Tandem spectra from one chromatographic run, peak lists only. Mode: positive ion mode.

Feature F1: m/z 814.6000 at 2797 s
strong (>30%): 629.623
medium (5-30%): 544.402 627.639 628.661 673.578
weak (<5%): 756.613

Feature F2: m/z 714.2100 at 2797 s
strong (>30%): 184.072 355.068 573.484
medium (5-30%): 146.981 185.076 223.063 363.426 523.757 531.441
weak (<5%): 341.206 343.101 443.349 482.224 655.429

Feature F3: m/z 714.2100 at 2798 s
strong (>30%): 573.543
medium (5-30%): 355.100 371.095
weak (<5%): 655.502

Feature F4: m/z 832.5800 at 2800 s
strong (>30%): 183.968
medium (5-30%): 184.842 355.116 647.546 745.531 772.592 773.557 814.749

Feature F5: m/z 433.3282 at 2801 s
strong (>30%): 127.041 141.064 275.115 289.075 293.111 320.868
medium (5-30%): 85.090 99.060 148.981 307.144 318.870 322.910 415.348 416.297

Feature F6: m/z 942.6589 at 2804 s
strong (>30%): 802.816 883.889 924.795
medium (5-30%): 628.682 651.802 680.316 682.739 700.753 759.748 780.711 882.711 884.803 910.965 925.665

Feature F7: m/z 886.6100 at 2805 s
strong (>30%): 258.118 283.038 626.612 629.708 701.687 828.705 868.668
medium (5-30%): 603.625 604.636 628.661 683.798 785.757 826.949 850.691

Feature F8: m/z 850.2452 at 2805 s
strong (>30%): 184.072 222.012
medium (5-30%): 120.966 124.036 223.016 628.535 650.515 651.516
weak (<5%): 224.016

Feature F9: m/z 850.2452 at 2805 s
strong (>30%): 221.939 650.562 748.564
medium (5-30%): 184.027 222.938 628.674 649.596 651.560 747.555 749.565 815.111 831.667 832.649
weak (<5%): 355.148

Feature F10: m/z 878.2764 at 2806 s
strong (>30%): 355.057 815.255 819.552
medium (5-30%): 184.031 281.059 371.095 429.084 445.107 503.117 577.124 695.599 791.554 818.633 860.645

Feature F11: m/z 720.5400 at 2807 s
strong (>30%): 184.072
medium (5-30%): 185.076 186.077

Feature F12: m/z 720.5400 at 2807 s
strong (>30%): 184.040
medium (5-30%): 185.023 186.014 596.505

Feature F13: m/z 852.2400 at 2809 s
strong (>30%): 817.160
medium (5-30%): 281.155 355.074 356.140 357.016 429.189 431.212 445.112 447.216 505.137 579.166 793.599 833.664 834.686

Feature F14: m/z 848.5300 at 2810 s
strong (>30%): 221.940 649.559 747.506
medium (5-30%): 604.550 627.580

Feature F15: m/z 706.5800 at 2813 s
strong (>30%): 184.023 185.000 185.999
medium (5-30%): 688.604
weak (<5%): 186.983

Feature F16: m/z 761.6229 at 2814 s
strong (>30%): 184.047 620.533 718.418
medium (5-30%): 185.048 576.717 619.886 621.752 702.633 719.565 725.678 743.683 761.619
weak (<5%): 284.057 578.546

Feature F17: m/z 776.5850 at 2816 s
strong (>30%): 635.545 718.583
medium (5-30%): 183.984 591.570 717.538 758.584
weak (<5%): 392.317 627.525 733.446

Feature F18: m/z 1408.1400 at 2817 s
strong (>30%): 703.663 704.674 705.653 886.757 887.735 888.726
weak (<5%): 718.668

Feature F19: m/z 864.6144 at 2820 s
strong (>30%): 184.072
medium (5-30%): 180.154 222.012 237.987 665.509 721.374 806.503
weak (<5%): 136.839 157.802 204.088 223.836 315.853 373.671 416.961

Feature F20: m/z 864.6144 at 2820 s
strong (>30%): 679.669 806.598 846.667
medium (5-30%): 184.108 237.918 610.412 665.679 719.940 723.685 763.596 779.681 804.731 847.665 864.608

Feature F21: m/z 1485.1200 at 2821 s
strong (>30%): 703.605 782.617 965.685
medium (5-30%): 781.686 796.651 964.778
weak (<5%): 704.592 717.709 966.394

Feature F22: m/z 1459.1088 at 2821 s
strong (>30%): 703.615 756.620 939.720
medium (5-30%): 770.620
weak (<5%): 940.483

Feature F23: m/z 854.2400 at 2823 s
strong (>30%): 183.997 795.624 819.196
medium (5-30%): 355.009 356.162 357.104 358.131 447.136 505.195 669.523 671.466 794.592 818.500 836.617

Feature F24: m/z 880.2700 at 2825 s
strong (>30%): 183.993 355.071 356.035 357.104 371.041 793.539 817.375 820.684 821.666 861.753 862.783
medium (5-30%): 372.124 431.076 816.769

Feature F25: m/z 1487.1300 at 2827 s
strong (>30%): 703.665 704.685 782.651 783.685 784.662 965.744 966.746 967.737
medium (5-30%): 705.653 730.637 731.708 756.779 757.694 797.693

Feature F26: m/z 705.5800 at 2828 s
strong (>30%): 184.072
medium (5-30%): 185.076 186.077
weak (<5%): 124.999

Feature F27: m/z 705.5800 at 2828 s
strong (>30%): 183.999 185.010
medium (5-30%): 185.988 687.601

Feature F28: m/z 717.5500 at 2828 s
strong (>30%): 184.050
medium (5-30%): 658.595 699.626
weak (<5%): 184.804 198.109 657.676

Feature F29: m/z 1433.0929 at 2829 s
strong (>30%): 703.631 730.569 913.655
medium (5-30%): 744.639
weak (<5%): 717.628

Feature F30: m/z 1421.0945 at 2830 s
strong (>30%): 703.607 718.582 901.621
medium (5-30%): 717.638 732.612

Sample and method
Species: Mus musculus
Acquired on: LTQ Orbitrap Velos
Sample: time: 7 days; material: lung; method: lipidomics LC-MS/MS positive mode, LTQ Orbitrap Velos
Data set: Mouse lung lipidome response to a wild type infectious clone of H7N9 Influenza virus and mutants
